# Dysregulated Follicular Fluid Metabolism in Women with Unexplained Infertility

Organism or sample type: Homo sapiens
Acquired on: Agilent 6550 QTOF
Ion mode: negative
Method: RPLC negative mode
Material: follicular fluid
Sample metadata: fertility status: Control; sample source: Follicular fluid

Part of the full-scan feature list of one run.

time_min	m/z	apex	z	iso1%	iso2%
2.16	186.8719	4.2e2	-	-	-
2.19	217.8471	6.3e2	-	-	-
2.19	162.9996	5.2e2	-	-	-
2.19	304.9811	5.2e2	-	-	-
2.19	270.9067	5.2e2	-	-	-
2.19	264.9908	4.2e2	-	-	-
2.19	245.0478	3.9e2	-	-	-
2.19	130.9913	3.7e2	-	-	-
2.21	134.9164	6.1e2	-	-	-
2.21	179.0528	4.5e2	-	-	-
2.21	204.8243	3.7e2	-	-	-
2.22	176.8957	7.2e2	-	-	-
2.22	146.9837	4.6e2	-	-	-
2.22	178.9929	3.6e2	-	-	-
2.24	159.8421	5.5e2	-	-	-
2.24	179.8377	4.8e2	-	-	-
2.24	236.9953	3.9e2	-	-	-
2.26	204.9887	5.9e2	-	-	-
2.26	131.0799	3.3e2	-	-	-
2.29	132.9193	1.3e3	-	-	-
2.29	138.9186	7.6e2	-	-	-
2.29	232.9250	7.0e2	-	-	-
2.29	253.8250	5.1e2	-	-	-
2.29	377.0828	4.8e2	-	-	-
2.29	218.9821	4.1e2	-	-	-
2.31	259.8128	1.9e3	-	-	-
2.31	218.9296	6.1e2	-	-	-
2.31	406.8987	5.7e2	-	-	-
2.31	189.0024	4.4e2	-	-	-
2.33	170.8325	1.6e3	-	-	-
2.33	160.9136	7.4e2	-	-	-
2.33	140.9159	6.1e2	-	-	-
2.33	242.9849	5.6e2	-	-	-
2.33	126.9016	3.7e2	-	-	-
2.33	240.9891	3.0e2	-	-	-
2.34	173.8372	6.2e2	-	-	-
2.34	234.8594	5.7e2	-	-	-
2.34	258.8163	5.3e2	-	-	-
2.34	256.8203	4.7e2	-	-	-
2.34	254.9856	3.9e2	-	-	-
2.36	349.1027	9.4e2	-	-	-
2.36	118.0282	5.7e2	-	-	-
2.38	266.7981	9.6e2	-	-	-
2.38	220.8408	5.6e2	-	-	-
2.38	194.9277	4.7e2	-	-	-
2.38	178.8329	4.4e2	-	-	-
2.38	322.7355	3.9e2	-	-	-
2.38	268.9088	3.0e2	-	-	-
2.39	208.8458	5.1e2	-	-	-
2.39	351.1005	4.4e2	-	-	-
2.41	326.7571	3.2e2	-	-	-
2.43	216.9899	4.7e2	-	-	-
2.44	175.8348	5.6e2	-	-	-
2.44	207.1373	4.2e2	-	-	-
2.44	202.9948	4.1e2	-	-	-
2.48	132.8841	1.9e3	-	-	-
2.48	142.9437	5.9e2	-	-	-
2.48	192.8812	5.8e2	-	-	-
2.48	234.9284	5.7e2	-	-	-
2.48	179.8392	4.7e2	-	-	-
2.48	220.9833	4.4e2	-	-	-
2.48	228.8572	4.2e2	-	-	-
2.48	125.8715	3.2e2	-	-	-
2.48	252.9414	2.8e2	-	-	-
2.49	174.9197	1.3e3	-	-	-
2.49	156.9531	1.2e3	-	-	-
2.49	112.9035	4.5e2	-	-	-
2.49	280.9803	4.4e2	-	-	-
2.49	190.8894	4.2e2	-	-	-
2.49	194.8798	3.5e2	-	-	-
2.51	220.9257	4.5e2	-	-	-
2.51	230.0558	3.7e2	-	-	-
2.51	330.9796	3.4e2	-	-	-
2.53	130.9232	8.5e2	-	-	-
2.53	256.8204	4.2e2	-	-	-
2.53	282.9796	4.1e2	-	-	-
2.53	236.8539	3.6e2	-	-	-
2.53	256.7666	3.4e2	-	-	-
2.54	154.0597	6.5e2	-	-	-
2.54	216.9881	6.1e2	-	-	-
2.54	199.0041	4.7e2	-	-	-
2.56	126.9023	4.5e2	-	-	-
2.56	212.8925	3.6e2	-	-	-
2.58	220.8437	9.6e2	-	-	-
2.58	170.8828	9.2e2	-	-	-
2.58	184.8716	5.9e2	-	-	-
2.58	128.0336	4.2e2	-	-	-
2.59	210.8973	6.8e2	-	-	-
2.59	297.8206	4.7e2	-	-	-
2.59	316.8753	4.0e2	-	-	-
2.61	208.9014	8.1e2	-	-	-
2.61	266.8014	6.7e2	-	-	-
2.61	164.9260	5.1e2	-	-	-
2.61	202.8000	4.7e2	-	-	-
2.61	349.1044	4.3e2	-	-	-
2.61	272.7966	3.2e2	-	-	-
2.63	242.0773	1.2e3	-	-	-
2.63	192.8844	7.3e2	-	-	-
2.63	292.9833	4.0e2	-	-	-
2.63	260.9951	2.7e2	-	-	-
2.66	159.8446	8.0e2	-	-	-
2.68	165.8361	5.0e2	-	-	-
2.68	202.9971	4.4e2	-	-	-
2.68	172.9897	3.3e2	-	-	-
2.70	315.0121	7.9e2	-	-	-
2.70	138.9196	6.9e2	-	-	-
2.70	173.8365	5.9e2	-	-	-
2.70	210.9293	5.9e2	-	-	-
2.70	250.9932	4.5e2	-	-	-
2.71	154.9457	7.6e2	-	-	-
2.71	216.9879	6.4e2	-	-	-
2.71	310.8794	4.5e2	-	-	-
2.71	162.9995	4.4e2	-	-	-
2.71	258.8186	4.0e2	-	-	-
2.71	159.1009	3.5e2	-	-	-
2.73	196.8089	1.9e3	-	-	-
2.73	262.7808	9.2e2	-	-	-
2.73	230.9854	6.8e2	-	-	-
2.73	282.9796	5.5e2	-	-	-
2.73	207.1372	4.6e2	-	-	-
2.73	194.9262	3.8e2	-	-	-
2.73	268.9839	3.5e2	-	-	-
2.75	262.9913	4.3e2	-	-	-
2.75	390.9996	4.3e2	-	-	-
2.75	417.1928	3.9e2	-	-	-
2.75	377.0840	3.7e2	-	-	-
2.75	224.9914	3.3e2	-	-	-
2.76	154.9922	4.8e2	-	-	-
2.76	192.9854	4.0e2	-	-	-
2.76	225.1112	3.7e2	-	-	-
2.78	297.9909	9.9e2	-	-	-
2.78	215.0269	8.3e2	-	-	-
2.78	296.0412	5.9e2	-	-	-
2.78	298.0390	5.1e2	-	-	-
2.78	300.9928	5.1e2	-	-	-
2.78	413.9560	4.8e2	-	-	-
2.78	125.8715	4.8e2	-	-	-
2.78	276.0559	4.1e2	-	-	-
2.78	411.9577	4.1e2	-	-	-
2.80	134.0722	1.1e3	-	-	-
2.80	280.9814	7.2e2	-	-	-
2.80	299.9867	7.0e2	-	-	-
2.80	238.0806	6.5e2	-	-	-
2.80	246.0490	6.4e2	-	-	-
2.80	173.8400	5.9e2	-	-	-
2.80	230.9894	5.4e2	-	-	-
2.80	264.9884	4.3e2	-	-	-
2.80	228.9863	4.2e2	-	-	-
2.80	304.9810	4.0e2	-	-	-
2.80	312.9899	3.6e2	-	-	-
2.81	218.9885	5.4e2	-	-	-
2.81	164.9253	4.5e2	-	-	-
2.81	243.1233	4.1e2	-	-	-
2.85	213.0192	7.7e2	-	-	-
2.85	158.8903	6.9e2	-	-	-
2.85	172.9558	6.0e2	-	-	-
2.85	224.9962	4.0e2	-	-	-
2.85	316.8729	3.9e2	-	-	-
2.85	358.9928	3.8e2	-	-	-
2.85	318.9896	3.4e2	-	-	-
2.87	180.9881	6.8e2	-	-	-
2.87	232.9207	6.2e2	-	-	-
2.87	142.9473	6.2e2	-	-	-
2.87	117.9257	2.9e2	-	-	-
2.87	182.9512	2.9e2	-	-	-
2.88	158.9184	6.8e2	-	-	-
2.88	311.8794	5.0e2	-	-	-
2.88	240.9905	3.6e2	-	-	-
2.90	173.8389	6.8e2	-	-	-
2.90	192.8824	5.8e2	-	-	-
2.90	302.9867	4.5e2	-	-	-
2.90	154.9896	3.2e2	-	-	-
2.90	112.9059	2.9e2	-	-	-
2.92	220.9246	4.6e2	-	-	-
2.92	128.0337	3.8e2	-	-	-
2.93	140.9143	5.6e2	-	-	-
2.93	258.9197	3.3e2	-	-	-
2.95	292.0689	2.7e2	-	-	-
2.95	407.8998	2.7e2	-	-	-
2.97	146.9853	4.1e2	-	-	-
2.97	202.8007	3.1e2	-	-	-
2.97	364.0918	2.8e2	-	-	-
2.98	205.8372	8.5e2	-	-	-
2.98	220.9828	7.2e2	-	-	-
2.98	276.9891	3.0e2	-	-	-
3.02	145.0605	7.1e2	-	-	-
3.02	159.8427	6.6e2	-	-	-
3.02	213.0166	5.3e2	-	-	-
3.02	228.9895	4.4e2	-	-	-
3.02	168.9468	4.1e2	-	-	-
3.02	253.8237	3.3e2	-	-	-
3.06	266.0381	8.2e2	-	-	-
3.06	175.8374	7.5e2	-	-	-
3.06	266.7971	5.9e2	-	-	-
3.06	135.8927	5.7e2	-	-	-
3.06	170.9878	5.4e2	-	-	-
3.09	264.0414	2.7e3	-	-	-
3.09	208.9286	1.1e3	-	-	-
3.09	204.9882	7.3e2	-	-	-
3.13	154.9460	7.5e2	-	-	-
